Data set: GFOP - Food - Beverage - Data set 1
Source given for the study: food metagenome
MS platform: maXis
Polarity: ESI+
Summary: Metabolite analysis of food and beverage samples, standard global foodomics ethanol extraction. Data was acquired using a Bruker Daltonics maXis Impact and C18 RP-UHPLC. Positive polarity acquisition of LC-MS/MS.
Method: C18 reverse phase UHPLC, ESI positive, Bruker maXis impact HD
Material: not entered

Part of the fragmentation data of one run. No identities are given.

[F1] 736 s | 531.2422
#;Product m/z;Intensity
1;123.0400;100
2;137.0557;50
3;181.0820;60
4;193.0810;47
5;197.0762;67
6;209.0764;59
7;211.0912;43
8;237.1060;40
9;271.1129;35
10;283.1147;33

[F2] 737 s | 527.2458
#;Product m/z;Intensity
1;123.0397;100
2;137.0562;74
3;181.0816;66
4;193.0826;45
5;197.0767;36
6;209.0766;84
7;223.0926;37
8;237.1075;34
9;267.1171;54
10;283.1133;37

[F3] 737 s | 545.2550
#;Product m/z;Intensity
1;123.0390;100
2;181.0814;45
3;193.0802;39
4;195.0970;30
5;197.0775;61
6;209.0759;77
7;211.0921;32
8;223.0912;37
9;267.1173;37
10;543.4370;31

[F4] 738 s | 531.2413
#;Product m/z;Intensity
1;123.0391;100
2;137.0555;47
3;179.0662;44
4;181.0815;51
5;195.0958;32
6;197.0771;69
7;209.0773;47
8;211.0916;33
9;253.1018;30
10;271.1127;36

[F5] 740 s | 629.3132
#;Product m/z;Intensity
1;123.0395;100
2;137.0557;46
3;181.0816;45
4;197.0770;48
5;209.0777;62
6;237.1075;58
7;255.1187;42
8;323.1459;56
9;325.1604;40
10;329.1546;48

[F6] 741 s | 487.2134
#;Product m/z;Intensity
1;123.0391;71
2;137.0547;39
3;181.0819;35
4;193.0800;26
5;197.0757;47
6;209.0764;100
7;223.0931;35
8;237.1056;24
9;267.1172;31
10;357.1497;26

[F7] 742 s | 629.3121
#;Product m/z;Intensity
1;123.0401;100
2;137.0559;60
3;181.0823;58
4;195.0967;41
5;197.0750;47
6;209.0741;49
7;237.1090;67
8;311.1456;69
9;323.1433;47
10;329.1543;85

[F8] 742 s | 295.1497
#;Product m/z;Intensity
1;123.0403;25
2;179.0654;93
3;180.0679;10
4;195.0964;18
5;207.0969;15
6;235.0914;22
7;235.1272;16
8;237.1082;100
9;293.1337;26
10;295.1493;16

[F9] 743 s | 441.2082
#;Product m/z;Intensity
1;121.0609;34
2;123.0399;100
3;137.0549;45
4;181.0828;44
5;193.0809;47
6;195.0961;38
7;197.0766;34
8;209.0757;62
9;237.1087;85
10;283.1147;35

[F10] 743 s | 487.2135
#;Product m/z;Intensity
1;123.0399;85
2;137.0558;49
3;181.0813;31
4;193.0819;22
5;195.0965;28
6;197.0768;56
7;209.0760;100
8;237.1075;36
9;267.1181;24
10;283.1172;29

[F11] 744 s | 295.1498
#;Product m/z;Intensity
1;123.0406;22
2;137.0562;9
3;179.0659;100
4;195.0975;18
5;235.0927;29
6;235.1267;12
7;237.1071;92
8;238.1141;13
9;293.1342;24
10;295.1484;23

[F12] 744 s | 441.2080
#;Product m/z;Intensity
1;123.0397;100
2;137.0546;41
3;181.0819;51
4;193.0818;43
5;197.0753;38
6;209.0771;69
7;223.0907;41
8;235.1278;41
9;237.1078;78
10;251.1230;52

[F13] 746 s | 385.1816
#;Product m/z;Intensity
1;121.0605;59
2;123.0396;100
3;137.0554;27
4;179.0651;45
5;181.0807;43
6;183.0607;35
7;197.0762;50
8;209.0765;30
9;237.1078;56
10;255.1186;93

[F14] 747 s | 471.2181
#;Product m/z;Intensity
1;123.0393;95
2;137.0535;36
3;181.0812;42
4;193.0814;34
5;197.0768;38
6;209.0767;100
7;223.0907;32
8;237.1073;39
9;267.1178;34
10;283.1128;36

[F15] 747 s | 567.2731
#;Product m/z;Intensity
1;123.0394;100
2;137.0545;49
3;181.0815;47
4;193.0834;49
5;197.0764;48
6;209.0768;64
7;237.1069;67
8;267.1179;52
9;295.1123;52
10;323.1448;74

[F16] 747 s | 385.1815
#;Product m/z;Intensity
1;121.0607;39
2;123.0399;100
3;137.0551;37
4;179.0663;50
5;181.0823;50
6;197.0756;56
7;209.0757;39
8;237.1083;71
9;253.1021;35
10;255.1181;77

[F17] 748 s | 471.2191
#;Product m/z;Intensity
1;123.0396;71
2;137.0542;53
3;181.0825;30
4;193.0821;32
5;197.0769;57
6;209.0768;100
7;223.0934;39
8;237.1078;47
9;267.1218;29
10;281.1324;28

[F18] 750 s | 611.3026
#;Product m/z;Intensity
1;123.0403;100
2;181.0810;57
3;193.0810;46
4;197.0762;67
5;209.0766;71
6;237.1087;62
7;295.1517;49
8;311.1467;72
9;323.1459;57
10;609.3362;40

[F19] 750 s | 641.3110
#;Product m/z;Intensity
1;123.0406;100
2;181.0803;36
3;193.0805;37
4;197.0779;77
5;209.0752;74
6;237.1085;43
7;295.1505;38
8;323.1470;59
9;329.1539;37
10;341.1563;54

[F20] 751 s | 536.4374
#;Product m/z;Intensity
1;119.0833;59
2;123.0402;69
3;123.1157;67
4;133.0991;52
5;145.0988;100
6;157.0994;76
7;193.0817;51
8;209.1311;77
9;237.1076;55
10;444.3752;57

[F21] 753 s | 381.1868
#;Product m/z;Intensity
1;121.0606;46
2;123.0396;53
3;179.0677;48
4;193.0815;40
5;195.0970;37
6;209.0770;100
7;223.0931;49
8;237.1062;55
9;379.1700;40
10;381.1839;59

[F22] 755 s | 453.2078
#;Product m/z;Intensity
1;123.0403;84
2;179.0651;38
3;193.0821;38
4;195.0971;36
5;209.0762;100
6;223.0914;47
7;235.1303;44
8;237.1070;51
9;251.1233;36
10;267.1184;54

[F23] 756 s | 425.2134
#;Product m/z;Intensity
1;121.0598;33
2;123.0403;66
3;179.0668;51
4;181.0806;39
5;193.0811;41
6;195.0980;42
7;209.0756;43
8;235.1280;31
9;237.1067;100
10;295.1491;42

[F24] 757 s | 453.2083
#;Product m/z;Intensity
1;123.0406;69
2;179.0652;33
3;193.0818;51
4;195.0954;33
5;209.0770;100
6;223.0934;35
7;237.1075;40
8;267.1184;48
9;295.1473;36
10;453.2103;29

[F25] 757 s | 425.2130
#;Product m/z;Intensity
1;123.0394;92
2;137.0551;38
3;179.0662;39
4;181.0799;40
5;195.0964;40
6;209.0767;43
7;223.0922;46
8;235.1284;44
9;237.1078;100
10;425.2111;37

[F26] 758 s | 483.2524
#;Product m/z;Intensity
1;123.0402;100
2;181.0817;45
3;193.0822;48
4;209.0763;78
5;221.1105;35
6;223.0933;38
7;235.1281;36
8;237.1083;99
9;295.1517;35
10;351.1750;38

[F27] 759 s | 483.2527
#;Product m/z;Intensity
1;123.0402;100
2;137.0553;35
3;181.0807;41
4;193.0816;42
5;195.0964;39
6;197.0755;35
7;209.0761;66
8;223.0930;41
9;237.1081;83
10;295.1487;37

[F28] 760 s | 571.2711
#;Product m/z;Intensity
1;123.0396;100
2;137.0550;57
3;181.0819;55
4;197.0760;56
5;209.0764;37
6;223.0918;36
7;237.1074;56
8;267.1190;33
9;295.1490;34
10;329.1569;32

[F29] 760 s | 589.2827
#;Product m/z;Intensity
1;123.0397;100
2;137.0555;47
3;181.0817;57
4;197.0767;66
5;209.0780;36
6;251.1216;30
7;311.1466;30
8;329.1555;49
9;587.4632;35
10;587.5483;41

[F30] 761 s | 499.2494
#;Product m/z;Intensity
1;123.0396;100
2;137.0549;39
3;181.0816;51
4;193.0832;39
5;195.0971;43
6;197.0764;46
7;209.0776;61
8;223.0909;36
9;237.1074;79
10;295.1489;47
